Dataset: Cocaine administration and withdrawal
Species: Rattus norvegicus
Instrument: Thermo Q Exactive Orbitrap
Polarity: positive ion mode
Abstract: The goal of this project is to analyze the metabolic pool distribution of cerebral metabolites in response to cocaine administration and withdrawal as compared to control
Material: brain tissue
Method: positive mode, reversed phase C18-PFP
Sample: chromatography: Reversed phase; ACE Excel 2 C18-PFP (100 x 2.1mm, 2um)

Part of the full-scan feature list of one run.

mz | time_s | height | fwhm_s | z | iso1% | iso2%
372.2 | 214 | 3.7e4 | 3 | 1 | 34 | -
221.0 | 214 | 3.6e4 | 3 | - | - | -
857.0 | 214 | 3.4e4 | 4 | - | - | -
907.1 | 214 | 2.8e4 | 5 | - | - | -
842.7 | 214 | 2.7e4 | 4 | - | - | -
853.0 | 214 | 7.1e4 | 4 | 1 | 51 | -
829.2 | 214 | 5.4e4 | 2 | - | - | -
891.9 | 214 | 5.3e4 | 5 | 1 | 54 | -
898.7 | 214 | 2.9e4 | 3 | - | - | -
689.2 | 215 | 5.4e4 | 2 | - | - | -
688.3 | 215 | 4.4e4 | 2 | - | - | -
370.8 | 215 | 7.2e4 | 2 | - | - | -
745.5 | 215 | 5.3e4 | 3 | 1 | 56 | -
740.4 | 215 | 4.9e4 | 2 | 1 | 41 | -
377.2 | 215 | 3.7e4 | 3 | - | - | -
304.2 | 215 | 3.4e4 | 4 | - | - | -
868.5 | 215 | 2.9e4 | 5 | - | - | -
836.0 | 215 | 2.8e4 | 3 | - | - | -
813.1 | 216 | 8.9e4 | 4 | 1 | 42 | -
380.0 | 216 | 7.6e4 | 2 | - | - | -
921.2 | 216 | 7.4e4 | 4 | 1 | 28 | -
381.8 | 216 | 5.0e4 | 3 | - | - | -
162.1 | 216 | 4.2e4 | 11 | - | - | -
362.3 | 216 | 3.4e4 | 4 | - | - | -
951.5 | 216 | 3.3e4 | 4 | - | - | -
920.2 | 216 | 3.2e4 | 5 | - | - | -
438.3 | 216 | 3.9e4 | 2 | - | - | -
421.4 | 216 | 3.1e4 | 2 | 1 | 37 | -
145.2 | 216 | 1.1e5 | 69 | - | - | -
897.1 | 217 | 4.0e4 | 3 | 1 | 32 | -
518.4 | 217 | 3.7e4 | 4 | - | - | -
273.2 | 217 | 4.3e4 | 6 | - | - | -
268.1 | 217 | 3.1e4 | 6 | - | - | -
817.7 | 218 | 7.2e4 | 2 | 1 | 64 | -
352.3 | 218 | 6.7e4 | 2 | 1 | 22 | -
938.8 | 218 | 4.8e4 | 4 | 1 | 47 | -
235.1 | 218 | 4.2e4 | 2 | - | - | -
158.2 | 218 | 2.9e4 | 5 | - | - | -
938.4 | 218 | 4.6e4 | 3 | 1 | 48 | -
121.2 | 218 | 4.0e4 | 10 | - | - | -
236.2 | 218 | 2.9e4 | 18 | - | - | -
141.2 | 218 | 2.9e4 | 7 | - | - | -
704.2 | 218 | 2.7e4 | 2 | 1 | 54 | -
394.2 | 218 | 5.2e4 | 2 | - | - | -
345.2 | 218 | 4.9e4 | 2 | - | - | -
835.3 | 218 | 3.8e4 | 3 | - | - | -
914.5 | 218 | 3.4e4 | 2 | - | - | -
952.6 | 218 | 2.7e4 | 3 | 1 | 94 | -
392.9 | 219 | 9.8e4 | 2 | - | - | -
220.1 | 219 | 5.9e4 | 3 | - | - | -
403.8 | 219 | 4.2e4 | 3 | - | - | -
784.4 | 219 | 4.0e4 | 2 | 1 | 37 | -
460.4 | 219 | 4.3e4 | 2 | - | - | -
384.3 | 219 | 4.0e4 | 2 | - | - | -
540.4 | 220 | 3.8e4 | 3 | - | - | -
901.1 | 220 | 3.3e4 | 3 | - | - | -
974.1 | 220 | 2.8e4 | 3 | - | - | -
208.3 | 220 | 2.7e4 | 3 | - | - | -
95.4 | 220 | 9.3e4 | 3 | - | - | -
907.6 | 221 | 2.9e4 | 6 | 1 | 63 | -
787.1 | 221 | 2.8e4 | 2 | - | - | -
431.0 | 221 | 7.0e4 | 2 | - | - | -
290.0 | 221 | 3.7e4 | 4 | - | - | -
315.7 | 221 | 3.7e4 | 4 | - | - | -
314.1 | 221 | 2.9e4 | 11 | - | - | -
433.1 | 221 | 2.9e4 | 3 | - | - | -
395.2 | 221 | 7.7e4 | 2 | - | - | -
415.8 | 221 | 7.2e4 | 3 | - | - | -
394.2 | 221 | 5.2e4 | 3 | - | - | -
363.2 | 221 | 5.0e4 | 2 | - | - | -
477.4 | 221 | 4.8e4 | 2 | - | - | -
475.1 | 221 | 3.7e4 | 3 | - | - | -
409.2 | 221 | 3.1e4 | 3 | - | - | -
318.1 | 221 | 2.7e4 | 3 | - | - | -
373.2 | 221 | 2.7e4 | 3 | - | - | -
429.9 | 222 | 1.1e5 | 2 | - | - | -
359.2 | 222 | 9.1e4 | 2 | - | - | -
407.1 | 222 | 8.8e4 | 2 | - | - | -
312.9 | 222 | 7.5e4 | 4 | - | - | -
416.6 | 222 | 7.1e4 | 2 | - | - | -
476.1 | 222 | 6.3e4 | 2 | - | - | -
408.2 | 222 | 6.0e4 | 2 | - | - | -
190.1 | 222 | 5.1e4 | 3 | - | - | -
360.2 | 222 | 5.1e4 | 4 | - | - | -
321.0 | 222 | 4.9e4 | 2 | - | - | -
315.1 | 222 | 4.3e4 | 2 | - | - | -
403.0 | 222 | 4.0e4 | 3 | - | - | -
432.0 | 222 | 3.9e4 | 2 | - | - | -
400.0 | 222 | 3.7e4 | 2 | - | - | -
399.0 | 222 | 3.4e4 | 4 | - | - | -
478.6 | 222 | 3.4e4 | 3 | - | - | -
282.0 | 222 | 3.3e4 | 6 | - | - | -
392.2 | 222 | 3.3e4 | 6 | - | - | -
563.6 | 222 | 3.0e4 | 2 | - | - | -
325.9 | 222 | 2.8e4 | 2 | - | - | -
383.3 | 222 | 2.7e4 | 4 | - | - | -
328.1 | 222 | 2.7e4 | 3 | - | - | -
414.7 | 222 | 7.3e4 | 2 | - | - | -
312.2 | 222 | 4.0e4 | 4 | - | - | -
828.4 | 222 | 3.7e4 | 2 | 1 | 69 | -
